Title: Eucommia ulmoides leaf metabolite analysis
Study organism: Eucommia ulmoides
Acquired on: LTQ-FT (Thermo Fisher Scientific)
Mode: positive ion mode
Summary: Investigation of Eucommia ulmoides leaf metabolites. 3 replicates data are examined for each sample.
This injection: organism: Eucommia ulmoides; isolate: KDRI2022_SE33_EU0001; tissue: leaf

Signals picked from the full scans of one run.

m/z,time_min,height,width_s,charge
709.238,6.18,1.4e4,11,-
681.243,6.21,2.3e4,7,-
380.032,6.21,2.0e4,23,1
353.076,6.25,7.4e4,7,1
629.250,6.25,6.7e4,7,-
353.081,6.25,5.9e4,8,-
315.129,6.25,5.9e4,8,-
646.277,6.25,5.9e4,7,-
332.148,6.25,5.4e4,7,-
337.103,6.25,5.2e4,7,-
810.416,6.25,5.0e4,23,-
462.176,6.25,4.8e4,7,-
462.168,6.25,4.6e4,8,-
337.108,6.25,3.7e4,7,-
332.152,6.25,3.5e4,7,-
204.084,6.25,3.3e4,12,1
376.029,6.25,1.7e4,26,-
667.197,6.25,1.3e4,16,-
679.227,6.27,6.6e4,8,-
315.128,6.27,5.4e4,6,-
674.272,6.27,4.0e4,6,-
432.171,6.27,3.2e4,4,-
695.202,6.27,3.2e4,8,-
657.245,6.27,2.1e4,10,-
841.281,6.27,1.8e4,7,-
204.085,6.29,2.7e4,14,-
644.261,6.29,2.0e4,6,-
488.195,6.29,1.6e4,6,-
309.998,6.32,2.4e4,26,-
366.107,6.32,2.1e4,14,-
723.196,6.35,7.6e4,11,1
702.254,6.35,4.2e4,20,-
702.235,6.35,4.0e4,22,1
1065.312,6.35,3.1e4,8,-
593.193,6.35,2.9e4,8,-
326.116,6.35,2.5e4,8,-
723.161,6.35,1.7e4,9,1
351.134,6.35,1.5e4,18,-
609.224,6.35,1.4e4,5,-
381.076,6.37,7.2e4,14,1
